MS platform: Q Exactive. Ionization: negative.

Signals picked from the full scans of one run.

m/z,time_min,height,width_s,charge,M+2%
379.070,9.09,1.9e5,10,-,-
109.041,9.09,1.5e5,9,-,-
91.022,9.09,1.4e5,18,-,-
363.057,9.09,1.1e5,13,-,-
407.028,9.09,9.6e4,13,-,-
343.029,9.09,9.4e4,15,-,-
337.090,9.09,6.9e4,9,-,-
576.033,9.09,6.6e4,7,-,-
348.047,9.09,6.3e4,7,-,-
275.022,9.09,5.1e4,4,-,-
336.057,9.09,4.7e4,6,-,-
348.063,9.11,4.2e5,9,-,-
429.049,9.11,6.4e4,9,-,-
119.035,9.11,4.2e5,18,-,-
361.023,9.11,3.3e5,8,1,-
327.034,9.11,2.4e5,6,-,-
76.970,9.11,2.2e5,28,-,-
391.068,9.11,1.7e5,10,-,-
371.084,9.11,1.7e5,7,1,-
124.008,9.11,1.6e5,7,-,-
407.046,9.11,1.2e5,7,-,-
448.079,9.11,7.4e4,6,-,-
391.054,9.11,7.3e4,6,-,-
370.061,9.11,6.4e4,9,-,-
265.020,9.11,6.2e4,3,-,-
395.054,9.11,6.0e4,12,-,-
356.032,9.11,5.7e4,13,-,-
367.029,9.13,5.7e4,9,-,-
402.050,9.13,5.0e4,10,-,-
201.022,9.14,5.8e5,9,-,-
540.054,9.14,4.8e5,11,1,-
374.055,9.14,2.9e5,10,-,-
219.176,9.14,2.8e5,27,-,-
389.035,9.14,2.6e5,7,-,-
146.059,9.14,2.2e5,7,-,-
421.063,9.14,1.6e5,6,-,-
321.081,9.14,1.6e5,14,-,-
232.984,9.14,1.4e5,9,-,-
276.037,9.14,1.4e5,4,-,-
344.980,9.14,1.2e5,4,-,-
360.028,9.14,1.1e5,6,-,-
371.042,9.14,1.1e5,4,-,-
410.013,9.14,9.9e4,4,-,-
516.069,9.14,9.2e4,6,-,-
522.089,9.16,2.7e5,8,1,-
551.071,9.16,7.1e4,15,-,-
409.009,9.16,6.9e4,13,-,-
367.077,9.16,5.4e4,10,-,-
369.058,9.16,6.0e5,9,-,-
245.031,9.16,6.0e5,13,-,-
210.034,9.16,5.1e5,12,-,-
349.043,9.16,4.1e5,8,-,-
154.015,9.16,2.1e5,7,-,-
449.075,9.16,2.1e5,8,1,-
238.979,9.16,2.0e5,6,-,-
389.054,9.16,1.9e5,19,-,-
235.046,9.16,1.9e5,4,-,-
277.057,9.16,1.8e5,31,-,-
331.049,9.16,1.7e5,4,-,-
479.086,9.16,1.6e5,7,-,-
372.031,9.16,1.6e5,13,-,-
517.065,9.16,1.6e5,6,-,-
432.128,9.16,1.6e5,4,-,-
293.177,9.16,1.5e5,4,-,-
405.049,9.16,1.2e5,4,-,-
519.097,9.18,6.8e4,13,-,-
589.049,9.18,5.8e4,19,-,-
300.040,9.18,5.6e4,13,-,-
567.032,9.18,4.7e4,15,-,-
343.077,9.19,2.3e5,4,-,-
543.061,9.19,2.1e5,26,-,-
256.237,9.19,2.0e5,4,-,-
441.090,9.19,1.7e5,4,-,-
373.058,9.19,1.7e5,7,-,-
388.059,9.19,1.7e5,4,-,-
390.050,9.21,4.6e5,12,-,-
354.065,9.24,5.7e5,23,-,-
392.065,9.24,5.3e5,16,1,-
372.039,9.24,2.9e5,6,-,-
417.046,9.25,4.5e4,15,-,-
438.024,9.25,4.2e4,25,-,-
392.037,9.26,5.0e5,16,-,-
357.028,9.26,4.7e5,4,-,-
351.229,9.28,3.6e5,9,-,-
375.014,9.28,4.5e5,7,-,-
350.883,9.28,3.3e5,19,-,-
394.018,9.31,3.4e5,4,-,-
347.026,9.31,3.3e5,4,-,-
390.018,9.31,3.0e5,4,-,-
542.065,9.33,6.8e4,28,-,-
436.025,9.33,6.3e4,26,-,-
352.038,9.33,5.7e4,17,-,-
352.083,9.33,4.8e4,12,-,-
559.023,9.33,4.4e4,19,-,-
311.062,9.33,5.1e5,4,-,-
355.053,9.33,3.5e5,6,-,-
533.060,9.33,2.9e5,4,-,-
422.101,9.35,8.0e4,13,-,-
551.035,9.35,5.2e4,26,-,-
351.100,9.38,4.7e4,17,-,-
